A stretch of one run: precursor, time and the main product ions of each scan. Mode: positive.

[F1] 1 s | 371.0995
Ion m/z	Rel. Int.
149.0444	78
266.9980	133
268.9771	49
279.9552	41
281.0499	51
285.0085	999
299.0606	51
355.0685	512

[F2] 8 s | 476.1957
Ion m/z	Rel. Int.
221.1120	130
295.0538	79
369.1079	372
405.3707	37
413.2573	51
431.0219	61
432.1411	31
443.1634	94
458.5314	180
459.1487	999

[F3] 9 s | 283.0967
Ion m/z	Rel. Int.
173.0119	15
188.0479	9
188.0684	15
191.0232	272
201.0187	58
242.1136	55
254.1029	16
283.0972	999

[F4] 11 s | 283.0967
Ion m/z	Rel. Int.
111.0625	41
123.0016	45
143.1472	31
149.0738	42
155.0291	35
169.0925	56
185.0787	43
199.1370	36
209.1917	34
211.2199	64
212.2698	36
213.1002	59
224.9293	92
226.1921	55
227.1576	81
229.2266	43
237.1968	108
238.2684	105
239.2547	40
240.1302	91
241.0838	144
242.1310	65
247.2442	190
254.0756	579
254.8331	80
256.1067	258
265.1746	999
266.1820	159

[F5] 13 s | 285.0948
Ion m/z	Rel. Int.
193.0212	37
200.0685	85
241.0947	999
256.0980	173

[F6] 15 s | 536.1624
Ion m/z	Rel. Int.
128.9530	32
147.0649	35
149.0441	654
167.0546	161
221.0832	121
223.0624	84
225.0418	87
239.0941	67
281.0498	694
299.0604	999
326.9641	90
341.0162	77
344.9747	351
359.0271	145
415.0348	171

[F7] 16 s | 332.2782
Ion m/z	Rel. Int.
98.9837	192
107.9665	112
124.1107	117
128.9530	663
149.1331	71
153.1382	107
177.0440	170
186.9105	121
193.1668	84
202.1589	54
206.9754	235
216.0615	80
227.9279	66
243.8898	84
244.0927	99
246.9684	330
247.1791	83
248.1988	236
250.0843	839
260.1112	340
261.1933	150
274.9133	70
275.2213	102
279.9568	125
290.2469	999
305.8609	85
309.9810	171

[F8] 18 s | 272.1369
Ion m/z	Rel. Int.
158.0217	85
185.0451	65
186.0530	75
188.0685	39
212.0683	999
228.0872	291
229.0951	597
272.1372	201

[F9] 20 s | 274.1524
Ion m/z	Rel. Int.
201.0161	82
203.0315	999
214.0640	71
214.0836	99
230.1022	71
231.0627	33
231.0919	67
231.1080	62
274.1523	205

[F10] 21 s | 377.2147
Ion m/z	Rel. Int.
246.1393	91
247.0930	47
248.1922	64
261.1407	47
263.0045	34
265.0803	52
274.1678	999
275.1669	49
306.2448	62
307.0203	34
314.2038	52
317.0933	711
317.8150	57
318.8520	62
332.3861	59
333.3033	68
334.1656	90
335.9547	50
336.8810	41
339.0588	35
341.2248	113
350.6603	31
359.1531	238
360.2108	112

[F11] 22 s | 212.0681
Ion m/z	Rel. Int.
100.1293	65
108.0684	58
118.0514	78
121.9919	85
126.1002	101
129.0478	47
138.1090	38
141.1128	99
149.1393	31
150.0593	43
152.0287	679
153.1990	95
154.0782	206
155.1761	52
156.0895	39
166.1193	123
167.1676	111
168.0384	101
169.1547	412
170.0522	212
171.0002	99
177.1070	355
178.1386	160
182.1127	30
183.9986	536
194.1775	999
197.0889	88
207.0956	75
208.0023	33

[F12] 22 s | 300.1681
Ion m/z	Rel. Int.
98.0962	75
142.0030	41
151.0286	62
153.0270	51
158.0214	108
169.0265	154
171.0418	43
182.1646	71
184.0374	61
185.0449	91
186.0527	95
188.0686	49
201.0158	114
212.0681	999
214.0838	88
228.0869	252
229.0472	224
229.0956	146
229.9223	375
230.0837	55
236.0679	46
238.0831	61
239.9175	75
240.0996	349
242.0902	57
256.1181	275
257.0040	61
257.1248	63
259.9697	72
266.0898	339
268.0852	78
271.1292	118
274.9676	86
276.9688	45
298.1047	771
300.1700	69

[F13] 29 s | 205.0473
Ion m/z	Rel. Int.
109.0658	37
113.0578	32
135.1400	31
144.0978	40
145.0065	65
149.1111	90
159.1378	37
161.1270	221
163.0284	152
163.9562	999
177.0618	80
187.1053	221
187.9798	187

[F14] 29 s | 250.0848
Ion m/z	Rel. Int.
142.9904	7
145.0064	8
147.0218	8
162.0147	20
162.0325	9
171.0220	20
173.0376	22
190.0456	30
204.0144	14
205.0089	32
206.0290	40
206.0942	10
207.0244	233
207.0625	11
208.0757	17
233.0586	9
250.0847	999

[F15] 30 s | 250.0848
Ion m/z	Rel. Int.
136.8407	34
165.8425	34
179.0878	59
189.9809	43
193.1402	52
204.9464	113
205.9843	727
206.9607	999
207.9771	83
232.1855	101
233.1825	94

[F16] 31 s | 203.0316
Ion m/z	Rel. Int.
114.0777	292
115.1254	53
142.1861	209
142.9811	57
157.1179	65
158.1634	41
159.1707	113
161.9387	999
186.1646	52

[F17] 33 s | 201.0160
Ion m/z	Rel. Int.
113.1019	47
114.1012	127
128.1506	35
159.9639	999
183.1071	123
184.2327	30

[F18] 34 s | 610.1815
Ion m/z	Rel. Int.
149.0442	146
167.0547	36
221.0832	280
239.0935	104
266.9980	36
281.0500	152
285.0083	289
299.0604	174
344.9741	51
355.0681	999
400.9827	101
415.0349	83
418.9941	56
425.3239	59

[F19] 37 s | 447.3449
Ion m/z	Rel. Int.
85.0983	90
99.1056	104
141.0488	432
148.9863	70
289.0713	701
307.1923	301
342.8078	59
358.9683	52
384.3706	42
429.2103	93
430.2014	83
431.0557	999

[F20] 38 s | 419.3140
Ion m/z	Rel. Int.
127.0913	621
149.0818	166
246.1540	39
265.2758	55
273.8595	63
275.1316	999
276.0916	42
293.0923	348
348.2393	92
356.3037	74
359.3044	69
360.0450	98
360.9813	73
377.1447	33
377.9245	38
378.8047	33
383.0990	119
401.1127	210
402.1450	107

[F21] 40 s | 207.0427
Ion m/z	Rel. Int.
121.0896	108
123.0830	67
133.1491	299
134.0657	74
135.1521	78
146.9997	121
148.9975	221
150.1918	119
161.2012	128
163.0915	77
164.0711	196
165.1494	435
166.0898	441
171.1356	42
179.1836	311
189.2151	999
190.1729	314
201.1100	77

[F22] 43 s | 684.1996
Ion m/z	Rel. Int.
149.0444	296
167.0539	53
221.0839	312
223.0648	40
225.0419	349
239.0943	179
281.0503	122
285.0087	236
299.0605	171
341.0166	650
355.0686	558
359.0275	999
400.9840	125
418.9911	77
429.0873	329
475.0016	79
670.7676	37

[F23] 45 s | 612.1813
Ion m/z	Rel. Int.
101.0173	36
117.0466	35
127.1359	34
128.0527	32
136.0084	36
149.0443	217
150.0440	41
151.0409	49
167.0546	49
175.0926	34
199.8000	34
221.0831	305
222.0826	76
223.0793	115
239.0934	145
241.0913	48
255.9520	39
268.9728	33
281.0491	155
282.0504	57
283.0483	152
285.0082	300
286.0084	114
287.0067	255
299.0599	141
300.0595	57
301.0573	112
346.9745	41
355.0685	684
356.0688	424
357.0661	999
402.9796	154
417.0370	83
420.9884	68
444.9919	39

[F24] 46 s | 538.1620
Ion m/z	Rel. Int.
98.0158	36
112.1537	36
147.0650	61
149.0442	897
150.0439	76
151.0407	197
167.0540	223
169.0519	50
200.2305	37
221.0832	148
223.0632	125
239.0945	51
245.1951	38
281.0500	619
282.0503	248
283.0469	699
299.0602	999
300.0605	386
301.0574	971
324.1301	35
328.9614	78
341.0170	48
343.0138	113
344.9741	152
345.9731	101
346.9726	277
359.0296	81
360.0322	74
361.0244	236
415.0357	82
416.0322	98
417.0328	865
443.9804	46
477.2838	39
505.0944	52
511.7462	49

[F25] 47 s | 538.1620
Ion m/z	Rel. Int.
281.0128	106
282.0668	52
283.0313	153
505.1169	389
520.4366	133
521.1685	999

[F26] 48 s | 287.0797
Ion m/z	Rel. Int.
176.9680	999
186.9708	75
203.2007	45
204.9912	232
215.2043	39
216.9072	31
226.9730	581
242.0684	44
243.0821	34
244.2094	45
245.0246	58
245.8690	85
251.0756	39
258.2898	35
269.1667	130
270.2010	202
281.1252	55

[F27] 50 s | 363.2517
Ion m/z	Rel. Int.
99.1060	405
144.0737	36
148.9370	234
167.0826	31
205.0355	115
233.0669	32
247.0971	999
265.0963	235
289.3153	32
291.0330	38
292.2692	53
300.0566	51
303.0578	76
303.9775	38
317.9653	45
320.2114	49
326.9986	30
342.0230	33
345.1242	272
346.0390	45

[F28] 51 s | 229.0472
Ion m/z	Rel. Int.
114.0652	30
130.1199	47
141.1561	67
154.9422	48
156.1619	130
157.1542	236
158.0977	46
170.8694	64
178.8223	75
183.0868	106
185.0656	137
186.0557	128
188.0973	248
189.0428	57
195.1837	42
197.1755	50
198.7756	33
201.1567	102
211.1334	198
212.0827	999

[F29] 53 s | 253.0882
Ion m/z	Rel. Int.
125.1199	33
175.0869	35
176.1081	37
177.1289	39
182.1624	34
191.0977	37
195.0079	164
197.0742	75
207.1736	96
208.9796	105
210.9770	30
211.9751	35
217.1407	284
235.1353	999

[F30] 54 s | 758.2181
Ion m/z	Rel. Int.
100.8975	54
101.0743	54
116.0731	51
149.0443	676
167.0539	158
221.0838	460
225.0420	351
229.9817	67
239.0946	180
281.0499	793
285.0069	166
299.0605	999
341.0159	485
344.9729	206
355.0677	402
359.0271	679
379.3649	59
415.0351	580
532.3563	78
645.0796	55

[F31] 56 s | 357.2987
Ion m/z	Rel. Int.
113.0755	104
114.9855	358
132.8706	258
226.9689	167
244.2728	44
245.0870	999
266.9106	52
268.9897	141
275.1377	99
297.0663	57
309.8887	31
312.1579	104
312.9658	60
314.2870	70
315.8535	148
339.0933	164
339.9685	225
340.9549	30
348.7758	34

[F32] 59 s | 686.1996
Ion m/z	Rel. Int.
341.0946	48
341.9449	49
342.9890	166
355.1259	160
356.0856	63
357.1703	144
371.0866	50
429.0789	522
430.1203	467
431.0617	999
445.1282	35
556.2183	37
637.9578	48
641.6068	33
668.3455	113
669.2233	36
681.0683	48

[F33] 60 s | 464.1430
Ion m/z	Rel. Int.
401.0453	32
404.1070	40
419.3118	335
446.2118	102
447.1074	999

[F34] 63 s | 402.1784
Ion m/z	Rel. Int.
123.1374	57
219.2218	57
225.0708	51
229.1298	58
234.1646	52
238.0939	58
245.2740	52
253.1859	100
270.0401	89
283.3145	75
299.1874	75
302.2267	111
310.2701	60
313.2332	84
318.1678	127
321.2274	121
331.2915	98
339.1655	445
341.8148	281
343.0178	112
349.3347	55
353.9486	62
355.1290	133
357.3078	623
358.0490	130
359.3490	88
360.8633	219
366.3719	98
367.1763	82
370.8122	94
373.2566	89
374.3979	94
384.3495	419
385.2072	999
385.9708	68
392.7780	66

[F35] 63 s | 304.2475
Ion m/z	Rel. Int.
96.8625	31
166.1469	39
167.1430	34
167.9777	31
199.0276	42
231.0436	134
233.0580	999
244.1075	79
288.7798	41
301.1464	32
302.0979	64

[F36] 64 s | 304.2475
Ion m/z	Rel. Int.
111.1368	60
113.1375	111
123.0054	52
124.0918	91
140.9636	31
152.1321	38
165.0952	41
167.1508	80
192.0981	94
204.1013	136
205.0423	72
214.0470	46
215.0232	53
216.0625	70
218.0228	41
219.1330	71
219.9876	108
233.1393	615
234.0757	80
241.2170	121
243.0358	38
244.0504	78
245.0493	98
246.0322	88
258.1921	148
259.2107	381
259.9474	316
261.0046	374
262.8265	372
263.8917	47
268.0617	137
271.2689	48
285.9286	378
287.0228	999

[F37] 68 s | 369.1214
Ion m/z	Rel. Int.
147.0650	46
149.0441	999
167.0546	226
225.0440	37
281.0500	336
299.0604	461
327.0768	502
369.1224	353

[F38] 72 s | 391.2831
Ion m/z	Rel. Int.
71.0827	137
113.0865	403
148.9078	999
166.9158	182
260.9922	223
279.0835	942
373.2669	59

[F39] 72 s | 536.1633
Ion m/z	Rel. Int.
147.0651	33
149.0443	564
167.0547	120
221.0835	113
223.0626	104
225.0419	46
239.0942	61
281.0501	760
299.0607	999
326.9639	50
341.0168	96
344.9749	227
359.0271	162
415.0350	465

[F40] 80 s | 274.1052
Ion m/z	Rel. Int.
201.0161	148
203.0315	999
214.0838	89
231.0627	42
274.1047	148

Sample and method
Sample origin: Mus musculus
Mass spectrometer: LTQ Orbitrap Velos Pro
Preparation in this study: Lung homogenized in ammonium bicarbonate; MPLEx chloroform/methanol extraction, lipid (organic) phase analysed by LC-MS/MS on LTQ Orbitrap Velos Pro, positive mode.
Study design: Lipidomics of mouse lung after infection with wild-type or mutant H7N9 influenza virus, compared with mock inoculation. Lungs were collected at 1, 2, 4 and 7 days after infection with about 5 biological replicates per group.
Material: lung
Method: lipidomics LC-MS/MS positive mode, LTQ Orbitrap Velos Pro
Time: 2 days
Data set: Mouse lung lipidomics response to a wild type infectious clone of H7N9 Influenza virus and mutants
